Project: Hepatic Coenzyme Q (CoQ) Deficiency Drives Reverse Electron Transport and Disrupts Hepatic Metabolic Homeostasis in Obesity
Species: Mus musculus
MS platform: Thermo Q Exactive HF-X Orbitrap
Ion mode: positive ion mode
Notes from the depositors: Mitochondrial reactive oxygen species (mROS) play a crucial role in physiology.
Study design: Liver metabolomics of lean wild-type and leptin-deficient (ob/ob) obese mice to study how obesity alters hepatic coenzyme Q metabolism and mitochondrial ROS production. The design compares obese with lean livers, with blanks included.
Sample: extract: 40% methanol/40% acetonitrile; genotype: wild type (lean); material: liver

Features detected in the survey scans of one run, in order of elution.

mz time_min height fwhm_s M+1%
528.199 10.17 2.0e4 30 -
169.127 10.17 1.7e4 322 -
394.301 10.17 1.7e4 137 -
338.077 10.20 4.2e4 7 -
254.976 10.20 2.2e4 60 -
403.151 10.20 1.8e4 36 -
80.050 10.20 1.7e4 33 -
283.045 10.20 1.6e4 13 -
133.076 10.22 2.0e4 117 -
282.048 10.22 1.6e4 31 -
386.124 10.24 6.2e4 86 -
240.998 10.24 2.0e4 53 -
746.099 10.24 2.0e4 6 -
359.026 10.24 1.8e4 39 -
292.127 10.24 1.8e4 43 -
274.942 10.27 8.4e4 160 -
263.038 10.27 7.5e4 36 -
145.014 10.27 6.3e4 20 -
324.846 10.27 4.2e4 154 -
278.938 10.27 2.3e4 134 -
98.097 10.27 2.3e4 19 -
431.165 10.27 1.9e4 21 -
242.908 10.29 2.0e4 69 -
196.074 10.32 1.2e5 13 -
405.010 10.32 9.2e4 11 -
422.036 10.32 7.0e4 11 -
426.992 10.32 3.6e4 9 -
322.848 10.34 3.3e4 146 -
220.926 10.34 2.5e4 44 -
302.206 10.34 2.1e4 90 -
164.930 10.37 8.4e4 86 -
276.940 10.37 7.6e4 166 -
393.298 10.39 4.7e4 166 -
255.132 10.39 3.2e4 6 -
147.013 10.39 2.2e4 107 -
106.066 10.39 1.7e4 249 -
168.063 10.39 1.7e4 75 -
144.102 10.41 4.0e4 7 -
149.129 10.41 1.8e4 93 -
133.134 10.43 2.8e4 161 -
240.916 10.46 2.0e4 33 -
186.912 10.48 3.9e4 67 -
333.058 10.58 2.0e4 7 -
655.171 10.60 6.9e4 9 25
197.165 10.60 2.6e4 487 -
389.132 10.67 6.3e4 9 -
164.074 10.72 1.5e5 24 -
102.056 10.77 1.3e5 23 -
194.079 10.82 2.6e4 176 -
234.918 10.84 1.6e5 214 -
174.082 10.86 6.2e4 171 -
250.094 10.86 5.8e4 23 -
298.097 10.89 3.9e4 17 -
226.905 10.89 2.0e4 72 -
129.053 10.91 5.0e4 152 -
144.951 10.93 2.8e4 27 -
340.882 10.93 2.1e4 129 -
328.098 11.01 1.9e4 19 -
327.597 11.08 4.1e4 23 -
274.911 11.10 5.0e4 138 -
249.064 11.10 3.3e4 30 -
654.187 11.10 2.2e4 27 -
250.892 11.10 1.8e4 137 -
168.946 11.15 9.6e4 223 -
179.036 11.15 5.0e4 27 -
345.078 11.20 2.0e4 25 -
352.223 11.20 1.8e4 36 -
744.084 11.25 7.4e4 9 24
318.900 11.33 2.4e4 129 -
318.203 11.53 1.9e4 7 -
508.004 11.55 8.2e4 27 -
357.123 11.55 3.0e4 27 -
145.015 11.65 2.5e4 25 -
425.045 11.78 4.2e4 30 -
179.064 11.78 3.3e4 131 -
211.192 11.82 1.8e4 151 -
416.869 11.85 1.6e4 134 -
374.858 11.87 1.9e4 161 -
293.103 11.97 1.7e4 150 -
272.018 11.99 9.8e4 115 -
274.013 12.01 3.8e4 118 -
145.015 12.01 2.7e4 20 -
316.189 12.03 2.4e4 146 -
375.224 12.06 3.1e4 10 -
255.157 12.06 2.0e4 226 -
360.148 12.06 1.9e4 479 -
179.126 12.06 1.8e4 210 -
144.951 12.08 2.6e4 12 -
144.928 12.13 5.4e4 199 -
144.951 12.13 3.0e4 39 -
251.056 12.13 2.3e4 161 -
351.100 12.13 1.9e4 139 -
179.036 12.15 4.6e4 17 -
350.897 12.15 2.6e4 148 -
157.084 12.15 2.3e4 171 -
86.097 12.20 1.6e4 23 -
80.050 12.23 1.6e4 207 -
145.014 12.27 3.4e4 53 -
268.894 12.39 6.8e4 156 -
144.064 12.39 2.3e4 136 -
